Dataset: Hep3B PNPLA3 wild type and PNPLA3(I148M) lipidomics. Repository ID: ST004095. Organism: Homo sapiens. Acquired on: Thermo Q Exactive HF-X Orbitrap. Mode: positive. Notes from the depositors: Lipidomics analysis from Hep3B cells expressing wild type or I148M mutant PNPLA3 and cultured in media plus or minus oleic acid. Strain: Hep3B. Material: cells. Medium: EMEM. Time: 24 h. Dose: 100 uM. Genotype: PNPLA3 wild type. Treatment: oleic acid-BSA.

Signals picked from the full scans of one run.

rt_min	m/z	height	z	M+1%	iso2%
0.87	261.1308	4.4e6	1	10	-
0.87	226.9514	2.2e6	-	-	-
0.87	305.1569	8.0e5	1	12	-
0.87	258.1101	6.0e5	-	-	-
0.87	277.1047	5.0e5	-	-	-
0.89	414.3365	1.9e6	1	27	-
0.89	256.1754	9.4e5	-	-	-
0.89	245.0995	7.1e5	-	-	-
0.90	213.1097	7.4e5	-	-	-
0.90	231.1202	7.1e5	-	-	-
0.90	275.1464	7.1e5	-	-	-
0.92	215.1254	3.6e6	1	11	-
0.92	347.2304	6.5e5	1	24	-
0.92	325.2486	5.4e5	-	-	-
0.92	202.1801	5.2e5	1	14	-
0.93	239.1489	1.8e6	1	11	-
0.93	209.2013	1.4e6	1	14	-
0.93	271.1515	8.2e5	1	16	-
0.93	212.1492	6.8e5	-	-	-
0.93	241.1046	5.2e5	-	-	-
0.93	300.2016	5.1e5	-	-	-
0.95	273.1672	6.9e6	1	13	1
0.95	398.3417	6.3e6	1	30	4
0.95	257.1359	2.0e6	1	11	-
0.95	233.0785	1.5e6	1	13	-
0.95	284.1182	8.0e5	1	20	-
0.95	240.1805	6.1e5	-	-	-
0.95	431.0948	5.6e5	1	29	-
0.96	299.1101	4.3e6	1	13	-
0.96	331.2088	1.7e6	1	15	-
0.96	229.1410	1.5e6	1	12	-
0.96	225.1386	1.3e6	1	20	-
0.96	267.1567	7.1e5	-	-	-
0.96	309.2270	6.3e5	-	-	-
0.96	309.1671	5.4e5	-	-	-
0.98	251.1853	1.9e6	1	13	-
0.98	315.1778	1.1e6	-	-	-
0.98	207.1592	8.8e5	-	-	-
0.98	277.1282	8.0e5	1	14	-
0.98	294.1547	6.3e5	-	-	-
1.00	261.1097	4.1e6	1	16	-
1.00	224.1856	5.3e5	-	-	-
1.00	429.1908	5.2e5	1	24	-
1.01	232.1907	6.2e5	-	-	-
1.03	322.1860	1.4e6	1	16	-
1.03	273.0909	1.1e6	1	22	-
1.03	259.1230	9.9e5	1	21	-
1.03	239.1278	6.0e5	-	-	-
1.03	306.2902	5.3e5	1	25	-
1.04	228.1958	1.1e6	1	19	-
1.04	504.2766	6.1e5	-	-	-
1.06	284.1856	5.1e5	-	-	-
1.07	357.9560	1.8e6	1	15	53
1.11	318.1910	1.7e6	1	15	-
1.11	321.2271	8.4e5	-	-	-
1.12	453.1672	7.3e6	1	28	7
1.12	474.2848	3.7e6	1	31	-
1.12	488.2997	2.5e6	1	33	7
1.12	299.1827	2.4e6	1	14	-
1.12	338.2534	2.4e6	1	18	-
1.12	514.3162	1.7e6	1	33	-
1.12	446.2534	1.4e6	1	28	-
1.12	343.2089	1.1e6	1	13	-
1.12	229.6742	9.5e5	-	-	-
1.12	322.2586	9.0e5	1	18	-
1.12	366.2848	7.1e5	-	-	-
1.13	294.2274	1.4e6	-	-	-
1.15	488.2642	6.6e6	1	31	5
1.15	281.1382	3.4e6	1	17	-
1.15	331.2490	7.4e5	1	19	-
1.15	277.2009	7.1e5	-	-	-
1.16	376.2328	1.6e6	1	21	-
1.16	544.3632	1.3e6	1	38	16
1.16	461.2564	9.2e5	-	-	-
1.18	337.1044	7.8e6	1	20	3
1.18	360.1802	3.1e6	1	24	-
1.18	332.1490	2.4e6	1	19	-
1.18	225.1960	1.9e6	1	11	-
1.18	315.1224	1.1e6	1	22	-
1.18	473.2643	1.0e6	-	-	-
1.18	353.0783	6.8e5	1	18	-
1.18	230.1902	6.2e5	-	-	-
1.20	274.2740	3.4e6	1	21	-
1.21	314.3246	1.4e6	-	-	-
1.23	343.2953	1.9e6	1	20	-
1.23	240.2321	6.9e5	1	17	-
1.24	288.2896	2.7e6	1	17	-
1.28	313.3212	6.1e6	-	-	-
1.28	272.2583	6.8e5	1	21	-
1.28	217.1622	6.2e5	1	15	-
1.38	250.1590	5.3e5	1	24	-
1.39	304.2998	6.2e6	1	25	2
1.39	306.2638	4.7e6	1	17	3
1.39	289.2372	5.9e5	1	16	-
1.47	388.2117	4.7e6	1	25	4
1.49	360.1804	3.4e6	1	21	4
1.49	288.2533	2.9e6	1	19	2
1.49	343.1540	2.2e6	1	23	-
1.49	381.1098	8.3e5	1	24	7
1.49	387.1913	7.7e5	-	-	-
1.52	264.1747	1.5e6	1	21	-
1.53	298.2740	1.0e6	1	21	-
1.53	280.2634	9.5e5	1	18	-
1.56	267.1719	1.8e6	1	14	-
1.61	324.2168	2.4e6	1	21	2
1.61	371.3267	5.7e5	1	21	-
1.63	579.2929	6.9e5	1	34	9
1.64	279.1590	5.9e6	1	18	2
1.64	317.1149	9.2e5	1	16	8
1.66	301.1410	4.0e6	1	18	-
1.66	342.1675	1.0e6	1	24	-
1.66	378.3213	6.2e5	1	19	-
1.66	316.3210	5.7e5	1	22	-
1.66	323.1965	5.5e5	1	26	-
1.74	468.3085	1.7e6	1	25	5
1.77	568.3399	1.1e6	1	32	7
1.78	468.3895	9.6e5	1	29	4
1.80	512.4158	1.3e6	1	29	6
1.80	526.2930	1.0e6	1	30	-
1.81	732.5468	6.0e5	-	-	-
1.86	544.3399	1.6e6	1	30	-
1.89	494.3242	3.5e6	1	26	5
1.89	332.3311	1.5e6	1	24	-
1.89	425.2145	5.3e5	1	22	-
1.91	502.2928	1.1e6	1	34	7
1.92	520.3398	9.1e5	1	29	7
2.00	282.2791	7.7e6	1	18	2
2.00	300.2897	7.3e6	1	20	2
2.08	482.3242	1.8e6	1	25	4
2.08	316.2846	1.0e6	1	20	-
2.12	326.3781	9.5e5	1	23	-
2.12	790.5886	6.1e5	1	45	12
2.16	746.5622	9.0e5	1	42	12
2.16	330.3366	7.5e5	1	23	-
2.21	339.2894	9.5e5	1	19	-
2.24	302.3053	1.3e6	1	19	-
2.24	284.3311	6.7e5	1	24	-
2.24	508.3400	5.2e5	1	31	-
2.32	546.3555	5.6e5	1	34	-
2.41	402.3579	1.8e6	1	23	4
2.44	688.5206	9.5e5	-	-	-
2.46	482.4051	1.8e6	-	-	-
2.47	644.4942	1.5e6	1	33	10
2.47	350.3263	9.2e5	1	24	-
2.49	400.3420	4.1e6	1	28	-
2.49	311.2556	7.0e5	-	-	-
2.50	600.4680	2.1e6	1	37	11
2.50	438.3788	1.1e6	-	-	-
2.50	394.3526	6.9e5	-	-	-
2.50	483.4085	5.8e5	-	-	-
2.53	556.4418	2.8e6	1	31	7
2.56	518.3218	3.4e6	1	29	-
2.56	512.4157	3.1e6	1	33	6
2.58	286.3103	5.9e5	1	22	-
2.58	246.2428	5.4e5	1	19	-
2.58	339.2893	5.3e5	1	20	-
2.59	585.4766	5.1e5	-	-	-
2.61	454.2926	3.6e6	1	24	3
2.61	468.3894	2.9e6	1	31	5
2.64	407.3362	6.0e5	1	25	-
2.64	629.5029	5.1e5	-	-	-
2.65	424.3631	2.1e6	1	28	83
2.67	584.4732	1.5e6	-	-	-
2.67	540.4471	1.5e6	-	-	-
2.69	469.3135	2.9e6	1	29	5
2.69	672.5254	1.0e6	-	-	-
2.69	363.3103	9.9e5	1	21	-
2.69	492.3894	6.6e5	1	40	-
2.70	551.3811	7.7e6	1	28	7
2.70	380.3370	1.8e6	1	23	-
2.70	628.4994	1.3e6	-	-	-
2.70	681.3430	6.4e5	-	-	-
2.72	544.3372	2.2e6	1	29	-
2.72	336.3106	7.3e5	1	20	-
2.72	567.3558	6.3e5	1	30	-
2.72	532.9777	5.9e5	-	-	-
2.73	529.3616	1.1e6	-	-	-
2.73	509.3346	8.0e5	1	25	-
2.73	525.8579	6.8e5	-	-	-
2.75	716.5516	7.9e5	-	-	-
2.75	760.5786	7.0e5	1	39	-
2.75	346.3331	5.2e5	-	-	-
2.75	319.2843	5.1e5	1	14	-
2.76	486.3460	1.1e6	-	-	-
2.76	360.3623	8.7e5	1	33	-
2.84	420.3322	5.5e5	1	31	-
2.89	654.3321	1.6e6	1	37	-
2.89	637.3054	1.5e6	1	36	8
2.89	376.2634	7.6e5	-	-	-
3.01	480.3450	1.8e6	1	26	-
3.13	408.2932	2.6e6	1	27	3
3.13	470.2150	1.2e6	1	27	48
3.14	482.3610	1.7e6	1	29	5
3.14	344.3160	6.1e5	1	18	-
3.17	510.3558	5.1e6	1	28	6
3.27	358.3679	7.9e5	1	23	-
3.33	536.3713	5.4e5	1	35	-
3.43	554.1763	1.0e6	1	50	32
3.43	371.1013	6.3e5	1	28	20
3.65	430.3891	2.9e6	1	27	4
3.65	716.5518	9.2e5	-	-	-
3.71	672.5257	1.4e6	-	-	-
3.76	628.4995	2.0e6	1	36	8
3.78	650.4391	1.4e6	-	-	-
3.78	428.3730	8.2e5	1	29	-
3.82	584.4733	2.7e6	1	33	7
3.89	540.4471	3.4e6	1	30	6
3.96	496.4208	3.4e6	1	34	5
3.96	677.4581	1.1e6	1	25	-
3.96	520.8785	8.3e5	-	-	-
3.96	527.8987	8.2e5	-	-	-
3.96	562.3266	7.2e5	1	31	-
3.96	352.2457	6.9e5	1	21	-
3.99	379.2817	4.4e6	1	20	2
3.99	735.5751	5.2e5	1	47	-
4.00	676.4547	2.5e6	-	-	-
4.00	743.5606	1.6e6	1	46	13
4.00	738.6055	8.8e5	1	43	-
4.00	357.2997	7.7e5	1	18	-
4.00	761.5736	7.4e5	1	41	-
4.00	265.2525	7.0e5	-	-	-
4.00	339.2893	6.9e5	1	23	-
4.02	452.3945	2.3e6	1	26	4
4.02	504.3063	9.3e5	1	30	-
4.02	341.3051	6.6e5	1	18	-
4.02	435.3679	5.0e5	1	28	-
4.04	550.3868	6.4e6	1	32	7
4.10	408.3683	1.7e6	1	24	-
4.10	391.3415	9.0e5	1	20	-
4.13	508.3401	9.4e5	1	29	-
4.18	364.3421	6.0e5	1	25	-
4.47	430.3642	1.6e6	1	24	4
4.47	226.1802	7.4e5	1	14	-
4.48	228.1960	9.4e5	1	14	-
4.48	408.3085	7.0e5	1	26	-
4.48	431.3846	6.6e5	1	26	-
4.50	538.3870	9.1e5	1	28	-
4.71	508.3764	7.4e5	1	31	-
4.86	628.1948	1.1e6	1	59	38
4.91	510.3920	9.3e5	1	29	5
4.92	538.3869	1.7e6	1	29	5
4.94	430.3641	9.5e5	1	25	-
4.94	228.1959	9.0e5	1	13	-
4.94	244.1908	5.3e5	1	11	-
5.14	725.6878	7.0e5	-	-	-
5.17	745.6567	4.5e6	1	41	-
5.20	747.6793	8.7e5	-	-	-
5.22	429.2104	9.8e5	1	22	8
5.26	284.2948	1.2e6	1	17	-
5.41	352.2457	5.9e5	-	-	-
5.43	739.5737	1.3e6	1	47	20
5.43	288.9219	6.0e5	-	-	-
5.45	723.6010	4.8e6	1	49	13
5.48	718.6461	1.1e6	1	52	-
5.49	746.6733	1.2e6	1	70	20
5.51	746.6603	1.8e6	-	-	-
5.57	450.3574	2.0e6	-	-	-
5.57	436.3249	1.5e6	-	-	-
5.59	436.3416	7.2e6	1	29	-
5.63	868.6453	6.9e5	2	83	-
5.67	464.3369	3.0e6	1	32	-
5.67	451.3611	6.7e5	-	-	-
5.67	787.5689	5.3e5	-	-	-
5.71	819.5167	4.2e6	1	54	23
5.71	209.0808	2.7e6	1	12	-
5.71	279.1589	2.5e6	1	18	-
5.71	408.3107	7.2e5	1	32	-
5.73	490.3890	6.3e5	-	-	-
5.73	438.3189	6.2e5	1	32	-
5.74	520.4359	1.2e6	-	-	-
5.74	464.3733	7.6e5	-	-	-
5.76	435.3215	5.2e6	-	-	-
5.87	393.2978	9.8e5	1	29	-
5.97	578.4181	1.1e6	1	39	-
6.00	897.6672	5.2e5	2	108	-
6.01	536.3710	6.4e5	1	36	-
6.03	552.4024	1.3e6	1	36	7
6.15	747.6782	9.3e5	1	29	8
6.17	665.5978	1.8e6	1	49	12
6.17	683.6083	1.6e6	1	48	14
6.17	699.6036	1.4e6	1	55	-
6.17	760.6914	5.9e5	1	68	20
6.18	745.6566	7.2e6	1	39	-
6.18	723.6010	6.3e6	1	53	13
6.18	725.6877	1.6e6	1	48	13
6.18	739.5738	8.1e5	1	50	20
6.18	759.6723	7.3e5	1	36	-
6.23	926.6882	9.7e5	2	88	-
6.25	367.3359	9.4e5	1	25	-
6.28	482.4051	1.7e6	-	-	-
6.32	401.3413	8.5e5	1	22	-
6.37	702.2145	1.6e6	1	67	50
6.37	955.7094	7.9e5	2	100	-
6.37	643.1508	6.3e5	3	102	-
6.37	729.2248	5.4e5	1	52	45
6.45	570.4576	2.5e6	1	36	9
6.45	702.5366	1.4e6	-	-	-
6.47	526.4314	2.4e6	-	-	-
6.47	747.6781	1.0e6	-	-	-
6.47	759.6724	9.3e5	-	-	-
6.47	719.6492	8.1e5	-	-	-
6.48	723.6011	7.7e6	1	50	-
6.48	684.6120	1.1e6	-	-	-
6.50	699.6036	1.7e6	1	50	-
6.50	739.5736	1.1e6	1	49	-
6.50	790.5888	6.9e5	1	51	16
6.53	703.6281	5.3e6	-	-	-
6.53	683.6571	1.2e6	-	-	-
6.53	725.6080	9.7e5	1	19	-
6.53	662.4979	8.2e5	3	99	-
6.53	984.7298	7.8e5	2	104	-
6.53	703.5402	6.6e5	-	-	-
6.54	726.6887	7.1e5	1	29	-
6.57	312.3260	8.5e5	1	18	-
6.59	682.6539	4.7e6	-	-	-
6.61	614.4839	2.3e6	1	38	9
6.61	658.5101	2.0e6	-	-	-
6.61	704.6336	1.7e6	-	-	-
6.61	725.6877	1.6e6	-	-	-
6.61	743.6409	5.6e5	-	-	-
6.67	681.8452	6.5e5	3	118	-
6.67	1013.7510	5.6e5	2	129	-
6.68	527.4348	7.3e5	-	-	-
6.71	494.3605	8.3e5	1	29	-
6.82	701.1927	7.2e5	3	110	-
6.82	1042.7720	5.2e5	2	116	-
6.86	492.3683	5.1e5	1	36	-
6.88	538.4236	6.0e5	1	34	-
6.89	463.3535	1.1e6	1	39	-
6.89	482.3242	9.1e5	-	-	-
6.97	720.5439	5.4e5	3	115	-
6.98	442.3009	1.2e6	-	-	-
7.00	859.6057	7.3e5	1	63	23
7.03	464.3737	9.9e5	1	35	-
7.04	441.2975	4.6e6	-	-	-
7.04	457.2714	1.2e6	1	33	-
7.06	419.3155	4.2e6	1	27	4
7.06	760.6927	8.0e5	-	-	-
7.09	665.5978	2.4e6	1	53	13
7.09	729.6504	1.2e6	1	54	-
7.09	740.2217	5.4e5	-	-	-
7.11	683.6084	2.2e6	-	-	-
7.11	718.6462	1.5e6	-	-	-
7.11	352.2456	6.1e5	1	21	-
7.11	761.6991	5.0e5	-	-	-
7.14	271.1515	7.7e5	-	-	-
7.14	739.8868	5.1e5	-	-	-
7.23	338.3416	1.8e6	1	24	-
7.23	360.3235	6.4e5	1	23	-
7.24	470.4204	9.6e5	1	36	-
7.24	492.4026	8.4e5	1	29	-
7.30	647.5123	5.6e5	1	44	-
7.37	297.2788	1.9e6	1	17	-
7.40	776.2325	9.3e5	1	62	54
7.41	729.6505	8.8e5	-	-	-
7.46	884.5436	3.6e6	1	57	17
7.46	385.2736	2.3e6	1	26	5
7.46	867.5172	7.1e5	1	61	17
7.47	745.6567	5.9e6	1	44	-
7.47	748.5470	6.3e5	1	49	-
7.47	726.6890	5.1e5	1	26	-
7.49	747.6771	6.4e5	1	32	-
7.55	564.4025	6.9e5	1	42	-
7.58	606.4494	1.6e6	1	40	-
7.58	759.6724	8.0e5	1	38	-
7.59	673.5282	2.5e6	1	38	9
7.59	725.6878	1.2e6	-	-	-
7.61	747.6672	6.0e5	-	-	-
7.62	774.5643	8.4e5	1	42	-
7.64	650.4757	6.4e5	1	44	-
7.71	538.3871	5.3e5	1	33	-
7.71	860.5441	5.2e5	1	62	25
7.87	836.5444	6.0e5	1	57	-
7.90	676.4914	6.0e5	-	-	-
8.00	720.5171	6.9e5	1	44	-
8.13	661.5280	1.4e6	1	47	9
8.19	750.5644	7.2e5	1	47	11
8.21	822.5649	5.8e5	1	53	-
8.25	798.5643	9.8e5	-	-	-
8.27	886.5594	6.1e5	1	59	20
8.38	776.5793	2.4e6	1	45	13
8.38	719.5702	1.2e6	1	46	-
8.47	687.5437	8.3e5	1	38	10
8.48	824.5802	6.1e5	-	-	-
8.51	752.5226	4.3e6	1	46	-
8.51	850.2513	7.8e5	1	75	74
8.57	717.5544	2.0e6	1	44	-
8.57	429.3727	1.5e6	-	-	-
8.57	430.3798	1.3e6	1	36	-
8.57	469.3654	9.8e5	1	45	9
8.57	448.3909	8.2e5	1	36	-
8.63	679.5751	1.4e6	1	46	13
8.66	828.5540	6.1e5	1	58	-
8.72	812.5439	7.6e5	1	51	-
8.74	498.4517	6.0e5	1	34	-
8.74	520.4337	5.8e5	1	38	-
8.75	736.4914	1.3e6	1	53	13
8.75	1022.6621	7.5e5	1	65	31
8.75	674.6197	7.0e5	-	-	-
8.78	566.4544	1.0e6	1	36	-
